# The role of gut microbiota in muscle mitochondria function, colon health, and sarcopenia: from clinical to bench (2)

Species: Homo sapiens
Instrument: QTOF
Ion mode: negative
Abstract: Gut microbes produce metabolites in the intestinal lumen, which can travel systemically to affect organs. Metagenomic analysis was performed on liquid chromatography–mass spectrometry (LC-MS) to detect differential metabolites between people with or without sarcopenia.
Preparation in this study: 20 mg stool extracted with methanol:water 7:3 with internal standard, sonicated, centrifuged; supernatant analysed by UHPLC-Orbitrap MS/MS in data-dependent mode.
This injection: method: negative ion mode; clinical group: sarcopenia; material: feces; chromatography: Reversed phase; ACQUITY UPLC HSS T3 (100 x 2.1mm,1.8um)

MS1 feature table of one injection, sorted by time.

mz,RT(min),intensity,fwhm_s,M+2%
196.029,0.83,6.5e2,3,-
145.014,0.83,6.4e2,2,-
115.041,0.83,4.7e2,10,-
201.089,0.83,4.6e2,2,-
215.104,0.83,4.4e2,3,-
236.077,0.83,4.3e2,3,-
311.055,0.83,4.3e2,2,-
124.041,0.83,3.3e2,3,-
315.082,0.83,2.8e2,2,-
287.077,0.84,1.3e3,3,-
193.072,0.84,1.1e3,3,-
231.098,0.84,1.1e3,3,-
216.089,0.84,1.0e3,3,-
94.030,0.84,1.0e3,4,-
215.032,0.84,1.0e3,4,-
108.046,0.84,9.6e2,3,-
258.057,0.84,9.1e2,3,-
275.084,0.84,8.6e2,3,-
293.087,0.84,8.4e2,3,-
175.062,0.84,7.6e2,2,-
361.073,0.84,7.2e2,2,-
333.129,0.84,7.1e2,2,-
201.041,0.84,7.1e2,3,-
207.051,0.84,7.0e2,3,-
130.051,0.84,6.8e2,5,-
383.118,0.84,6.7e2,4,-
300.119,0.84,6.5e2,2,-
124.008,0.84,6.5e2,3,-
281.088,0.84,6.2e2,3,-
275.125,0.84,6.1e2,3,-
223.081,0.84,5.9e2,2,-
246.061,0.84,5.8e2,3,-
305.135,0.84,5.5e2,4,-
239.034,0.84,5.5e2,2,-
306.085,0.84,5.3e2,3,-
377.085,0.84,5.3e2,4,-
237.060,0.84,4.9e2,3,-
276.107,0.84,4.5e2,3,-
97.030,0.84,4.3e2,5,-
303.120,0.84,4.2e2,2,-
262.090,0.84,4.2e2,2,-
570.204,0.84,4.1e2,2,-
221.024,0.84,4.0e2,9,-
337.076,0.84,3.9e2,3,-
322.113,0.84,3.9e2,2,-
526.177,0.84,3.8e2,2,-
418.111,0.84,3.6e2,2,-
233.022,0.84,3.6e2,5,-
360.082,0.84,3.4e2,2,-
346.121,0.84,3.2e2,3,-
217.072,0.85,1.4e3,2,-
339.094,0.85,1.4e3,3,-
87.009,0.85,1.4e3,5,-
260.078,0.85,1.3e3,3,-
129.019,0.85,1.3e3,3,-
272.078,0.85,1.3e3,4,-
305.087,0.85,1.3e3,3,-
252.074,0.85,1.1e3,2,-
183.016,0.85,1.1e3,3,-
110.985,0.85,9.9e2,5,-
233.067,0.85,9.5e2,4,-
205.071,0.85,9.5e2,2,-
218.067,0.85,9.3e2,3,-
249.061,0.85,9.0e2,3,-
189.040,0.85,8.7e2,3,-
316.114,0.85,8.3e2,3,-
206.049,0.85,7.8e2,2,-
263.076,0.85,7.6e2,3,-
103.040,0.85,7.4e2,4,-
308.098,0.85,7.4e2,3,-
190.071,0.85,7.2e2,3,-
175.025,0.85,7.0e2,3,-
293.045,0.85,7.0e2,3,-
159.031,0.85,7.0e2,3,-
231.051,0.85,6.9e2,3,-
197.032,0.85,6.9e2,2,-
274.094,0.85,6.9e2,2,-
234.063,0.85,6.7e2,2,-
232.084,0.85,6.7e2,4,-
219.050,0.85,6.6e2,3,-
307.062,0.85,6.5e2,2,-
271.083,0.85,6.4e2,5,-
235.081,0.85,6.3e2,3,-
459.169,0.85,6.0e2,2,-
99.009,0.85,6.0e2,4,-
302.134,0.85,5.9e2,2,-
495.181,0.85,5.9e2,2,-
204.052,0.85,5.8e2,3,-
94.981,0.85,5.7e2,2,-
210.088,0.85,5.7e2,3,-
309.083,0.85,5.7e2,3,-
270.073,0.85,5.6e2,2,-
261.062,0.85,5.6e2,3,-
341.064,0.85,5.5e2,2,-
277.092,0.85,5.3e2,2,-
321.081,0.85,5.2e2,3,-
452.139,0.85,5.2e2,3,-
295.102,0.85,5.0e2,3,-
243.098,0.85,4.6e2,2,-
291.071,0.85,4.6e2,3,-
361.115,0.85,4.6e2,2,-
125.061,0.85,4.4e2,2,-
279.071,0.85,4.2e2,2,-
126.056,0.85,4.1e2,3,-
485.149,0.85,3.9e2,3,-
127.040,0.85,3.8e2,5,-
259.083,0.85,3.8e2,3,-
112.041,0.85,3.7e2,4,-
365.109,0.85,2.6e2,2,-
292.103,0.85,1.4e3,3,-
215.055,0.85,1.2e3,2,-
386.093,0.85,9.5e2,3,-
216.051,0.85,9.1e2,4,-
234.098,0.85,7.5e2,4,-
327.084,0.85,6.7e2,2,-
228.097,0.85,6.3e2,4,-
207.007,0.85,5.1e2,2,-
87.046,0.85,4.8e2,3,-
416.130,0.85,4.5e2,2,-
99.045,0.85,4.1e2,2,-
437.091,0.85,3.8e2,2,-
422.129,0.85,3.0e2,2,-
272.046,0.85,2.8e2,5,-
170.046,0.86,7.8e2,3,-
462.143,0.86,6.3e2,2,-
306.058,0.86,6.1e2,3,-
133.051,0.86,5.7e2,4,-
357.055,0.86,5.0e2,2,-
110.024,0.86,3.8e2,2,-
98.025,0.86,3.7e2,2,-
199.062,0.87,5.8e2,4,-
244.014,0.88,4.3e2,3,-
291.988,0.89,8.4e2,12,-
108.020,0.89,7.0e2,6,-
202.028,0.89,6.1e2,4,-
173.013,0.89,5.1e2,3,-
162.940,0.89,4.4e2,4,-
219.977,0.90,1.3e3,4,-
214.988,0.90,5.9e2,8,-
192.958,0.90,5.2e2,4,-
232.974,0.90,3.8e2,3,-
267.073,0.90,1.2e3,10,-
247.014,0.90,4.4e2,3,-
246.989,0.90,3.2e2,5,-
103.977,0.91,4.3e2,2,-
168.028,0.91,4.1e2,8,-
245.068,0.91,3.4e2,4,-
167.002,0.92,5.5e2,2,-
207.002,0.92,5.0e2,4,-
222.953,0.93,3.3e2,3,-
194.013,0.93,2.9e2,2,-
186.040,0.95,1.1e3,7,-
306.057,0.95,3.6e2,5,-
82.955,0.95,4.1e2,5,-
271.081,0.95,3.1e2,6,-
221.844,0.97,5.2e2,3,-
195.811,0.98,4.0e2,4,-
184.063,1.00,6.7e2,11,-
194.928,1.00,7.2e2,13,-
232.975,1.00,3.1e2,6,-
129.056,1.00,2.7e2,8,-
130.943,1.01,5.6e2,13,-
203.058,1.01,3.1e2,4,-
279.232,1.01,3.1e2,5,-
145.967,1.01,2.9e2,2,-
94.030,1.01,2.9e2,2,-
281.247,1.02,3.2e2,10,-
269.913,1.03,4.0e2,8,-
165.912,1.04,5.5e2,12,-
176.032,1.04,2.9e2,3,-
225.931,1.05,4.7e2,12,-
95.015,1.05,2.9e2,6,-
337.136,1.05,6.5e2,3,-
274.141,1.05,5.1e2,4,-
184.885,1.06,3.1e2,3,-
167.909,1.06,2.9e2,4,-
122.894,1.07,4.3e2,10,-
140.083,1.07,4.1e2,10,-
955.969,1.08,3.7e2,3,-
192.958,1.08,3.3e2,7,-
147.050,1.08,3.1e2,2,-
257.819,1.09,1.4e3,3,-
255.822,1.09,1.3e3,3,-
125.874,1.09,1.3e3,3,-
158.046,1.09,4.5e2,4,-
187.108,1.10,9.0e2,4,-
201.802,1.10,8.7e2,1,-
179.841,1.10,8.3e2,2,-
127.871,1.10,7.9e2,3,-
177.845,1.10,7.6e2,2,-
378.917,1.10,4.5e2,56,-
363.941,1.10,3.0e2,4,-
185.022,1.10,3.2e2,4,-
514.892,1.10,3.0e2,14,-
435.127,1.11,1.1e3,2,-
173.094,1.11,6.5e2,3,-
184.072,1.11,5.4e2,4,-
201.124,1.11,4.5e2,2,-
244.130,1.11,4.5e2,3,-
300.119,1.11,3.9e2,2,-
